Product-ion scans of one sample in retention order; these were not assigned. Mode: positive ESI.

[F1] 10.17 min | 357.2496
144.0472	12
163.0785	9
167.1808	9
170.1600	13
253.1388	9
257.0508	7
294.6929	7
322.0206	10
338.3357	24
343.2099	9
355.2109	13
355.2448	22
355.2841	100
355.3798	9

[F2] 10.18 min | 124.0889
83.0605	4
96.0459	2
124.0878	100

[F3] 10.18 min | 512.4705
83.0862	40
133.0876	54
271.2771	51
281.2965	52
282.2839	36
283.1745	46
284.2824	51
310.3116	44
509.4794	46
509.5356	47
509.5836	46
510.2805	55
510.4026	61
512.4640	100

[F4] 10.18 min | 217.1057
82.0667	6
85.1033	5
135.9275	5
187.1409	5
197.1267	8
217.1049	100

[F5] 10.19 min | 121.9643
121.9449	6
121.9664	100
122.0982	24

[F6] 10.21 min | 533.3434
153.0267	9
219.0869	8
235.1841	11
270.3169	10
280.2630	12
281.2925	25
282.2818	90
299.3051	10
332.8214	9
387.1423	8
514.3937	8
526.5156	12
531.3844	100
531.4783	26

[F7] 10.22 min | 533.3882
115.9633	9
177.1685	7
201.9603	7
281.2965	18
282.2823	100
283.2787	9
299.3027	9
327.3443	7
348.9411	8
515.3472	9
530.7874	14
531.3083	11
531.3772	63
531.4893	13

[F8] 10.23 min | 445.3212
105.0682	1
107.0681	1
151.0963	1
177.0272	1
329.1617	1
362.1686	1
399.2346	2
429.0712	1
430.0875	1
442.3205	2
442.7287	1
443.2423	2
443.3267	12
445.3146	100

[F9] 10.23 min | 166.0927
79.0505	4
83.0618	5
84.0457	14
124.0869	100
125.0749	12
125.0909	19

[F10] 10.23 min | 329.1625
107.9595	8
124.0891	5
142.0268	5
167.0703	5
170.0660	9
175.0327	7
207.1217	18
219.1767	7
225.0954	13
261.1436	7
283.1139	8
283.1501	6
327.2175	44
327.2509	100

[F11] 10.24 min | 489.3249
95.0882	8
101.0726	9
177.0902	8
185.1568	8
291.1610	8
309.1751	17
326.3031	8
463.3036	15
486.2517	8
486.7666	9
487.1891	10
487.2966	19
487.3321	41
487.3672	100

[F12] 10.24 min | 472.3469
89.0579	56
134.0674	40
163.0733	63
187.0220	65
187.0930	44
348.1760	56
355.2294	42
423.3361	51
435.4086	100
456.3824	44
469.3079	86
469.3797	88
470.3390	42
470.4512	56

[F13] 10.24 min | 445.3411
81.0715	9
101.0754	10
129.0743	11
141.9808	10
211.0386	10
225.0741	11
250.8751	11
259.0347	11
293.9478	11
340.0658	10
389.1259	10
399.2370	30
443.2401	23
443.3324	100

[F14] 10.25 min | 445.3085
92.0540	1
203.1217	1
275.0288	2
315.0753	1
366.3207	1
378.9759	1
397.2830	1
399.2289	8
400.2350	2
428.2328	1
442.4249	1
443.2855	5
443.3368	12
445.3114	100

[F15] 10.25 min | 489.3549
165.0914	12
171.0579	13
201.1268	15
221.1405	13
269.1050	13
356.7300	16
364.1664	14
441.9123	12
461.7458	14
481.2390	21
482.5192	14
486.3426	14
487.2829	16
487.3610	100

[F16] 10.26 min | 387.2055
87.0436	10
219.1009	12
223.1470	14
255.1508	14
318.1528	18
319.1416	20
340.1107	14
341.1942	43
342.1905	14
371.2281	15
385.2567	100
385.3054	54

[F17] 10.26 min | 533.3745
242.2837	2
281.2940	4
282.2791	18
299.3083	4
317.2120	1
327.3428	2
384.1222	2
530.5255	1
531.1583	1
531.2424	1
531.3229	6
531.3860	16
531.4857	2
533.3676	100

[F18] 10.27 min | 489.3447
150.0554	2
177.1171	2
445.2558	2
450.9890	2
454.4035	2
459.9498	2
466.7861	1
486.3725	1
486.4849	2
487.2249	2
487.3004	6
487.3546	21
487.4472	2
489.3416	100

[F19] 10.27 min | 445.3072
170.0725	2
177.1110	1
179.8674	1
241.1084	1
255.0732	1
341.1912	2
343.0668	1
384.3484	1
399.2304	2
401.7117	1
442.3021	2
443.1690	1
443.3348	16
445.3130	100

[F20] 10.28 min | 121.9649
121.9277	6
121.9674	100
122.0958	6

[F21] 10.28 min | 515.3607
170.0015	5
183.1007	5
256.2623	12
262.0223	10
266.0721	5
283.2744	7
332.1360	6
374.0980	6
425.7737	7
428.1674	5
469.2953	5
513.4103	10
513.5208	12
515.3580	100

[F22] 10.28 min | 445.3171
85.1006	1
101.0696	1
180.0698	2
246.9734	1
259.0400	1
379.2753	2
399.2424	2
412.0602	1
443.1454	1
443.2415	2
443.2997	6
443.3367	9
443.4551	1
445.3145	100

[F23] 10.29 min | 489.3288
133.0855	11
155.0678	11
168.0912	8
169.0515	10
219.1743	10
242.2856	9
352.3529	9
363.1341	9
408.2843	8
426.6872	8
431.3488	10
487.1591	9
487.2845	9
487.3616	100

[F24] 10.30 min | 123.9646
83.0633	24
123.9634	100

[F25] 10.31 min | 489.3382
293.1325	1
353.8311	1
356.7190	1
401.1330	1
415.4355	1
430.3740	1
440.1374	1
443.2892	2
471.3591	1
486.3625	1
486.7545	2
487.2481	2
487.3586	20
489.3407	100

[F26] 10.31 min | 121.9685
120.9660	7
121.9449	6
121.9664	100
122.0643	5
122.0990	25

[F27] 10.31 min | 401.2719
191.1406	12
249.1196	11
258.0206	10
273.0375	11
331.6547	10
345.6552	15
353.1782	19
353.2325	20
353.6581	15
354.1817	17
368.2885	14
390.7070	23
399.2226	61
399.3129	100

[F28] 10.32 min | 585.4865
89.0542	27
133.0922	24
163.0276	29
239.1581	26
449.8762	31
515.3507	25
567.4731	27
582.3743	86
582.4384	31
582.8629	28
583.2902	49
583.4081	84
583.9020	50
585.4826	100

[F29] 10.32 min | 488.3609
102.0711	32
211.1428	21
347.1156	25
364.2708	34
380.9887	28
431.3217	31
454.8323	31
468.2853	23
472.7232	31
485.4084	49
486.2944	21
486.3938	21
486.7541	21
488.3654	100

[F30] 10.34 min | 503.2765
123.0418	6
151.0890	6
157.1056	7
171.0630	6
277.2658	6
357.1800	6
399.1977	5
400.2388	6
457.2741	12
487.2230	5
500.2902	6
501.3730	45
501.5291	6
503.2824	100

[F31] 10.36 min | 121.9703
94.0666	4
98.9497	9
121.9664	100

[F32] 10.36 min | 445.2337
151.9351	19
238.0098	18
354.1793	18
354.6782	24
389.7036	38
399.2361	26
401.0003	20
405.2946	19
427.3465	18
442.2378	19
442.3067	21
443.2654	26
443.3000	46
443.3365	100

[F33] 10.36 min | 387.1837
150.0922	15
205.1177	16
238.1005	17
284.2771	14
319.1412	14
322.9904	16
328.1513	15
341.1840	34
341.9954	14
342.1828	18
384.2608	15
384.8333	17
385.2545	100
385.2990	33

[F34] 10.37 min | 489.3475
105.8548	2
122.0594	2
187.1077	1
205.0187	1
256.2631	1
273.2422	1
288.0872	1
300.2694	2
315.0866	2
463.3295	2
469.3716	1
487.1978	1
487.3564	14
489.3406	100

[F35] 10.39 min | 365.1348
80.9486	2
88.0767	2
121.1053	1
207.2083	2
208.0865	1
209.0794	1
243.1031	2
251.8084	2
257.2617	1
265.1066	2
348.2247	2
363.2077	4
363.3427	2
365.1376	100

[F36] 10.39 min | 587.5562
81.0705	4
133.0896	4
134.0914	3
187.0535	4
215.1486	6
275.1424	6
283.2616	4
285.2688	3
495.8871	3
506.1987	4
584.2953	4
585.4464	6
585.5076	7
587.5524	100

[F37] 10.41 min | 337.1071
83.0842	3
86.0581	2
89.0563	2
97.1051	3
121.1040	2
135.1193	2
142.1216	5
169.1242	2
195.1711	2
227.2145	2
303.3014	4
321.3140	5
322.3097	2
337.1046	100

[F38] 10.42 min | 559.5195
155.1786	6
180.9498	8
327.1828	6
346.9019	5
400.7159	7
515.3156	19
517.3079	7
525.9615	5
539.3875	6
556.3598	6
556.4489	5
557.4450	14
557.8409	6
559.5154	100

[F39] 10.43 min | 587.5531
87.0432	4
133.0876	2
223.1541	3
237.1114	3
311.3115	4
327.2048	3
383.2689	3
517.4271	3
584.8085	3
584.8877	3
585.2980	4
585.4722	10
585.6318	3
587.5461	100

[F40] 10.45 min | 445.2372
137.0564	5
299.1454	6
361.0058	6
375.2470	8
390.2218	9
399.1094	6
400.2361	5
427.2275	8
428.2173	4
442.2867	12
442.4165	6
443.2856	8
443.3334	58
445.2391	100

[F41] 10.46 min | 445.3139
89.0659	2
133.0868	1
171.0062	1
176.9690	1
179.0663	1
242.7624	2
399.2352	4
413.2160	1
429.0780	1
435.2120	1
441.7918	1
443.1817	1
443.3338	11
445.3133	100

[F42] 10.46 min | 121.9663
121.9660	100
122.0725	12

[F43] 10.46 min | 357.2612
87.0471	1
163.0652	1
200.9860	1
206.0788	1
244.0291	1
293.2353	2
310.2946	1
331.1079	1
340.0764	1
340.3644	2
355.2078	1
355.2807	11
355.3710	1
357.2615	100

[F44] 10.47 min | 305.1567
80.0537	8
83.0855	7
91.0563	6
110.1060	6
151.0249	8
158.0987	6
212.2401	33
213.2426	6
240.8632	7
303.1047	6
303.1349	6
303.1721	6
303.2417	8
305.1561	100

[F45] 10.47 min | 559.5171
86.1061	3
151.0658	3
209.1986	3
299.1481	3
429.3027	4
435.2715	3
473.2563	3
515.3049	6
530.4407	3
541.4995	3
543.4509	3
554.2036	2
557.4383	5
559.5144	100

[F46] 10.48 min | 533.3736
215.0046	5
255.0033	6
281.2953	17
282.2805	100
299.3076	17
354.8094	5
369.2232	7
386.3473	5
489.7936	5
504.2638	5
531.2775	10
531.3333	8
531.3791	33
531.4844	11

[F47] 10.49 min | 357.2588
104.9914	2
163.0766	3
197.0788	1
247.0730	1
269.1360	2
283.1692	3
289.7697	2
303.0956	1
321.2048	1
327.3308	2
339.2291	2
355.2493	2
355.2848	10
357.2593	100

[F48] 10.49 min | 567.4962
281.2973	20
282.2784	96
283.2812	21
309.3280	15
310.3122	100
311.3159	14
327.3336	21
522.9333	10
564.6019	10
564.8467	8
565.4866	31
565.5661	73
565.8553	9
567.4940	65

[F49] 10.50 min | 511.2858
142.9396	100
168.1436	13
228.2300	13
259.0752	15
270.3306	14
283.3148	16
325.2895	12
381.9027	13
508.3151	12
508.5683	25
509.1983	16
509.2568	45
509.5612	12
511.2896	26

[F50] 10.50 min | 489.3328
89.0633	11
119.0520	16
129.0899	16
133.0849	9
166.0914	18
177.1126	14
206.0990	10
230.8873	15
344.3108	9
380.4168	10
453.2653	16
486.2551	9
487.3242	53
487.3617	100

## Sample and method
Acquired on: maXis
This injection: run type: blank
Data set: Danone fermentation study
